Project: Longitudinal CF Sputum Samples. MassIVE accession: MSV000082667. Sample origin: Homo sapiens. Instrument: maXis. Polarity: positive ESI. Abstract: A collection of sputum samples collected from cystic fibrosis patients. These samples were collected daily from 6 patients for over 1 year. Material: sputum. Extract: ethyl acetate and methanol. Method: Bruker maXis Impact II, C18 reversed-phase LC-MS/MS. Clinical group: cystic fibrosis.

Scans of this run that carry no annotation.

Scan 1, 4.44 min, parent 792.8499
- Low, ≤ 10 %: 216.096	312.155	342.094	344.150	409.173	559.238	584.219	681.241
- Mid, 10–30 %: 70.060	86.091	230.155	245.075	340.151	360.108	455.178	460.168	699.246
- High, > 30 %: 229.154

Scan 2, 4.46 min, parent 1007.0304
- Low, ≤ 10 %: 70.059	227.119	229.155	533.306	586.301	678.867	700.385	714.371	762.898	875.455	878.429
- Mid, 10–30 %: 226.119	263.140	323.173	664.867	875.964
- High, > 30 %: 585.306	1007.027

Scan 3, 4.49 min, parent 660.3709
- Mid, 10–30 %: 86.092	120.078	167.079	171.111	185.089	188.139	201.122	231.110	248.142	280.166	298.177	300.170	362.209	415.258
- High, > 30 %: 101.067	143.115	215.139	299.171

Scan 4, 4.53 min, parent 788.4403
- Low, ≤ 10 %: 86.094	102.049	227.173	284.125	356.214	374.231	416.224	510.294	528.304	544.260
- Mid, 10–30 %: 145.094	215.138	243.134	303.139	387.223	415.218
- High, > 30 %: 173.090	302.135

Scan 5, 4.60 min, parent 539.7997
- Mid, 10–30 %: 70.061	72.075	84.039	120.077	143.115	169.058	184.106	200.138	213.105	280.168	298.160	325.153	325.186	453.248
- High, > 30 %: 86.091	129.099	212.102	297.155

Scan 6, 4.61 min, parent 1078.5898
- Low, ≤ 10 %: 299.171	326.193	410.239	754.441
- Mid, 10–30 %: 212.102	297.152	297.190	325.188	342.217	524.288	624.342	642.364	762.410	763.423
- High, > 30 %: 325.151	438.236	453.246	641.364

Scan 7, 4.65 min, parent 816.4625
- Mid, 10–30 %: 255.149	269.159	273.180	287.174	400.256	428.252	483.233	501.246	586.337	596.318	614.334	816.465
- High, > 30 %: 86.092	159.090	272.176	297.158	300.170	315.166

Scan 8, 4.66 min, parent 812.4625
- Mid, 10–30 %: 86.092	255.149	269.160	287.172	400.257	410.239	473.252	483.236	501.246	586.333	596.319	614.329
- High, > 30 %: 159.089	272.175	297.158	300.172	315.165	428.251

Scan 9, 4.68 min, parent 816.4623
- Mid, 10–30 %: 86.091	120.076	159.090	255.150	273.178	287.173	400.255	410.238	428.247	483.239	484.234	501.246	586.332	816.462
- High, > 30 %: 272.175	297.156	300.170	315.167

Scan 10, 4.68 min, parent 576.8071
- Low, ≤ 10 %: 72.075	121.080	129.093	132.098	230.076	249.123	271.174	362.212	416.191
- Mid, 10–30 %: 86.091	220.158	247.144	288.206	343.163	451.238	564.316
- High, > 30 %: 120.077	219.148

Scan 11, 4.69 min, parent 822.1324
- Low, ≤ 10 %: 110.067	185.091	200.183	203.133	207.111	256.150	623.373
- Mid, 10–30 %: 86.090	120.079	155.079	199.179	227.178	369.217	487.261	599.343
- High, > 30 %: 284.128	397.206	486.255

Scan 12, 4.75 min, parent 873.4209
- Low, ≤ 10 %: 370.091
- Mid, 10–30 %: 158.042	231.059	231.168	273.070	360.105	389.105	455.179	474.194	502.184	573.226	643.260	644.264
- High, > 30 %: 86.091	388.100	473.187	501.186	572.220

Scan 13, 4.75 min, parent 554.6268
- Low, ≤ 10 %: 88.032	102.052	166.084	184.073	185.058	186.093	227.114	251.124	259.112	277.139	517.308
- Mid, 10–30 %: 86.091	202.083	230.074	242.081	276.134
- High, > 30 %: 120.078	165.099

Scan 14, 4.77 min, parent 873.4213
- Low, ≤ 10 %: 185.131	256.163	474.186
- Mid, 10–30 %: 86.092	158.039	203.063	231.062	231.169	389.110	455.178	502.186	573.225
- High, > 30 %: 273.071	388.099	473.187	501.183	572.225	643.259

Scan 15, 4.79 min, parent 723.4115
- Mid, 10–30 %: 70.060	72.075	84.040	84.077	120.077	136.072	184.108	215.138	230.076	299.172	377.145	644.264
- High, > 30 %: 86.091	101.067	129.100	187.142	212.102	325.188

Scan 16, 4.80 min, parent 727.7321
- Low, ≤ 10 %: 143.115	436.772
- Mid, 10–30 %: 84.039	101.067	120.080	129.097	136.074	173.055	188.144	212.100	215.137	229.120	230.077	293.115	349.151	377.145
- High, > 30 %: 86.091	187.142

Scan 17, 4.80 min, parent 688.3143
- Low, ≤ 10 %: 187.085	212.107	241.095	302.156	529.225	558.221
- Mid, 10–30 %: 104.049	129.064	160.094	290.132	295.141	318.132	318.182	371.138	557.216
- High, > 30 %: 159.089	240.098	301.156

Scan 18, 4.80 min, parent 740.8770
- Low, ≤ 10 %: 70.059	159.092	343.164	416.202	477.225	616.347
- Mid, 10–30 %: 72.076	86.092	110.068	220.152	230.074	247.144	277.120	329.150	361.187	476.216
- High, > 30 %: 120.078	219.149

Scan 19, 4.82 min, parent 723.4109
- Mid, 10–30 %: 72.075	84.039	84.075	118.083	136.073	189.123	226.119	280.164	386.178	644.264
- High, > 30 %: 86.091	101.066	120.077	129.100	184.110	187.141	212.102	325.190

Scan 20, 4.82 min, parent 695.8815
- Mid, 10–30 %: 72.075	86.093	120.079	242.186	244.132	315.169	329.183	331.161	393.251	428.213	430.197
- High, > 30 %: 129.099	183.074	240.097	258.108	260.088	357.179	359.157

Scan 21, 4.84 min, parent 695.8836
- Mid, 10–30 %: 86.092	106.061	114.050	120.077	201.064	241.099	244.129	259.109	329.183	331.162	393.250
- High, > 30 %: 129.099	183.074	240.098	258.107	357.178	359.162	428.214

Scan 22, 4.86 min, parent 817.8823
- Low, ≤ 10 %: 233.163
- Mid, 10–30 %: 84.040	101.066	121.083	157.094	167.081	185.091	188.146	231.100	267.107	332.162	386.168
- High, > 30 %: 70.060	86.091	110.067	120.078	187.143	207.110

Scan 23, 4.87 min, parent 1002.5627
- Low, ≤ 10 %: 596.325
- Mid, 10–30 %: 86.091	272.177	297.155	300.173	315.164	374.194	410.242	428.253	486.276	487.272	543.296	600.311	669.338	687.349	782.419
- High, > 30 %: 159.090	373.186

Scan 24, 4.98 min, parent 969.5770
- Low, ≤ 10 %: 512.289
- Mid, 10–30 %: 169.097	169.132	197.128	227.173	316.166	324.231	430.211	431.194	473.186	548.293	644.259	743.405
- High, > 30 %: 388.102	501.188	547.290	572.222	643.258

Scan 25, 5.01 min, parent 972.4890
- Low, ≤ 10 %: 158.043	231.061	370.093	389.099	455.178	474.195	756.351
- Mid, 10–30 %: 86.091	273.072	502.186	547.289	573.225	644.258
- High, > 30 %: 388.100	473.189	501.184	572.219	643.258

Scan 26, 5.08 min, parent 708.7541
- Low, ≤ 10 %: 72.076	171.111	269.123	398.241	404.250	625.398	687.439
- Mid, 10–30 %: 84.075	186.122	201.123	228.135	229.116	285.196	299.209	342.202	398.276
- High, > 30 %: 86.092	129.100

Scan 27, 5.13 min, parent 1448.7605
- Low, ≤ 10 %: 438.209	536.292	632.295	633.349	732.365	876.477	877.440
- Mid, 10–30 %: 438.238	614.335	632.351	730.390
- High, > 30 %: 535.291	729.394

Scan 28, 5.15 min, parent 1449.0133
- Low, ≤ 10 %: 264.171	341.187	415.233	439.243	517.279	615.331	877.466	878.474
- Mid, 10–30 %: 438.238	536.297	614.332	632.339	633.347	731.396	876.463
- High, > 30 %: 535.286	729.394	730.393

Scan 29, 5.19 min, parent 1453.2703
- Low, ≤ 10 %: 341.177	439.237	517.283	633.349	732.389
- Mid, 10–30 %: 438.236	535.287	536.294	614.323	615.333	632.345	731.402	876.462	877.465
- High, > 30 %: 729.394	730.396

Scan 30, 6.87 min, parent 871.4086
- Low, ≤ 10 %: 123.039	137.053	179.069	193.082	195.100	197.080	255.118	329.158	415.222	437.255	439.195	455.169	455.227
- Mid, 10–30 %: 438.195	454.172	457.205
- High, > 30 %: 437.194	453.167

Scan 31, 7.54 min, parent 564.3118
- Low, ≤ 10 %: 86.091	123.078	124.997	137.053	146.979	166.061	508.255	550.327
- High, > 30 %: 104.103	184.072	507.248

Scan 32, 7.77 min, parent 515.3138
- Low, ≤ 10 %: 123.040	162.941	209.075	314.276	415.228	478.333
- Mid, 10–30 %: 86.091	146.978	460.254
- High, > 30 %: 104.102	313.274	459.249

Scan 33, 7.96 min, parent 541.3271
- Low, ≤ 10 %: 86.092	123.036	176.990	184.073	193.080	237.109	340.283	487.277	504.359	539.318
- Mid, 10–30 %: 146.979	339.291	486.265
- High, > 30 %: 104.103	485.265

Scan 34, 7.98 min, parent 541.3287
- Low, ≤ 10 %: 86.094	137.051	184.078	235.129	251.091	255.107	265.105	541.325
- Mid, 10–30 %: 123.038	146.979	181.081	339.289	486.269
- High, > 30 %: 104.103	485.264	539.319

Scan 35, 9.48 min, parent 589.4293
- Low, ≤ 10 %: 97.059	121.059	123.041	123.109	139.074	221.116	251.123	269.126	329.157	587.399
- Mid, 10–30 %: 197.079
- High, > 30 %: 589.430

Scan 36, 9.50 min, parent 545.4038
- Low, ≤ 10 %: 197.081	209.075	283.115
- Mid, 10–30 %: 123.042
- High, > 30 %: 545.404

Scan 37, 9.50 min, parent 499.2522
- Mid, 10–30 %: 95.040	177.109	195.101	251.085
- High, > 30 %: 89.056	109.098	123.039	133.084	137.054	165.052	197.077	237.109	237.151	251.123

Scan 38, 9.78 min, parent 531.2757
- Low, ≤ 10 %: 107.082	109.099	111.077	123.037	123.076	123.114	135.077	193.080	237.133	253.106	255.120	263.126	267.122	329.164
- Mid, 10–30 %: 120.084	133.061
- High, > 30 %: 119.082

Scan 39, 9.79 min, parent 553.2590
- Low, ≤ 10 %: 99.040	121.061	137.048	179.067	191.070	237.108	251.126	263.122	267.123	281.138	295.143	335.179	421.334
- Mid, 10–30 %: 123.041	181.081
- High, > 30 %: 553.256

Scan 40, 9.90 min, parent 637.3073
- Low, ≤ 10 %: 83.043	227.045	239.045	260.990	295.112	338.032	394.091	469.119	527.186	583.256
- Mid, 10–30 %: 147.115	526.182	637.304
- High, > 30 %: 337.025	393.089	525.181	581.243	582.246

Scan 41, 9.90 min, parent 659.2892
- Low, ≤ 10 %: 99.040	123.036	137.054	181.079	193.079	197.086	209.077	211.096	255.116	281.137	307.150	323.183	341.157	391.167	582.240	583.247	639.307
- High, > 30 %: 659.288

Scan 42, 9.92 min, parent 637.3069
- Low, ≤ 10 %: 83.045	239.047	260.992	295.109	338.027	470.123	527.187	583.253
- Mid, 10–30 %: 147.114	394.091	469.118	526.185	637.306
- High, > 30 %: 337.024	393.087	525.182	581.245	582.247

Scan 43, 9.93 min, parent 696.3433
- Low, ≤ 10 %: 123.039	147.114	184.076	209.077	394.091	469.118	526.186	583.245	638.309	639.311
- Mid, 10–30 %: 337.024	393.087	525.184	582.248	637.307	660.292
- High, > 30 %: 581.243	659.289

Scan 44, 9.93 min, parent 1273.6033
- Low, ≤ 10 %: 582.246	639.313
- Mid, 10–30 %: 581.243
- High, > 30 %: 637.306	638.310

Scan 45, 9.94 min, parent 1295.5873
- Low, ≤ 10 %: 237.111	639.310	661.289	661.356	662.302
- Mid, 10–30 %: 637.307	638.307
- High, > 30 %: 659.288	660.292

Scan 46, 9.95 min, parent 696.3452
- Low, ≤ 10 %: 181.085	223.091	251.122	255.119	267.120	341.161	526.188	638.310
- Mid, 10–30 %: 123.040	209.077	337.024	393.087	525.179	582.249	637.312	660.289
- High, > 30 %: 581.243	659.287

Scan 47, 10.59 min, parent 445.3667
- Low, ≤ 10 %: 85.024	109.099	137.053	137.092	164.075	179.103	181.083	183.062	197.077	443.353
- Mid, 10–30 %: 123.039
- High, > 30 %: 445.368

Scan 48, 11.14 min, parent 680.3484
- Low, ≤ 10 %: 215.143	223.051	271.204	335.175	453.122	454.126	510.190	565.249	566.255	621.314	622.314
- Mid, 10–30 %: 279.114	509.187	644.297
- High, > 30 %: 643.294

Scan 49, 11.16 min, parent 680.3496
- Low, ≤ 10 %: 215.145	223.053	271.205	279.114	280.117	297.128	335.180	453.124	454.123	510.189	511.193	565.249	566.249	621.313	622.313
- Mid, 10–30 %: 509.186	644.296
- High, > 30 %: 643.293

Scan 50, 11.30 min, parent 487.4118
- Low, ≤ 10 %: 123.036	123.076	137.052	181.080	197.083	209.073	241.101
- Mid, 10–30 %: 485.401
- High, > 30 %: 487.415

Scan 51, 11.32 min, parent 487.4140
- Low, ≤ 10 %: 141.089	163.108	169.082	181.081	183.058	195.099	197.074	209.081	221.112	237.111	267.119	291.166	485.317	485.397
- Mid, 10–30 %: 123.037
- High, > 30 %: 487.414

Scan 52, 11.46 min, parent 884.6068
- Low, ≤ 10 %: 123.038	137.053	181.080	184.070	193.085	209.089	223.099	239.084	251.122	255.120	281.134	311.151	323.144	369.198	439.229	441.241	509.233
- High, > 30 %: 884.608

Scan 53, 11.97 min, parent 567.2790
- Low, ≤ 10 %: 137.054	181.082	197.076	209.077	237.109	253.108	281.099	325.161
- Mid, 10–30 %: 123.038	193.081	281.296	283.282	299.306	309.326	311.315	327.336
- High, > 30 %: 282.280	310.312

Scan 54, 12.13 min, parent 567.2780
- Mid, 10–30 %: 109.097	123.039	137.057	181.082	193.081	195.096	209.077	251.093	267.118	281.297	283.281	309.131	309.171	311.147	311.316	327.338
- High, > 30 %: 282.280	310.311

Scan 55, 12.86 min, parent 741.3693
- Mid, 10–30 %: 121.059	179.066	183.061	195.097	197.077	223.094	237.109	251.124	267.121	295.151	329.160
- High, > 30 %: 123.038	137.054	181.082	184.070	193.083	209.077	255.120

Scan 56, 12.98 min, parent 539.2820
- Low, ≤ 10 %: 121.059	193.082	283.285
- Mid, 10–30 %: 123.039	137.054	181.084	195.095	223.093	235.130	237.108	252.270	267.117	279.121	282.279	293.137	295.152	309.129
- High, > 30 %: 264.269

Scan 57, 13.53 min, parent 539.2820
- Low, ≤ 10 %: 121.059	195.098	223.092	267.122	293.137
- Mid, 10–30 %: 123.039	137.053	181.080	183.062	209.077	237.111	255.119	281.299	283.283	293.173	295.149	299.303
- High, > 30 %: 282.278

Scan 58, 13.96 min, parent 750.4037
- Low, ≤ 10 %: 184.074	251.128	255.121	385.185	397.188	693.352
- Mid, 10–30 %: 123.039	181.078	193.082	197.077	209.078	307.155	329.154	369.187	712.379
- High, > 30 %: 709.379	710.384	711.385
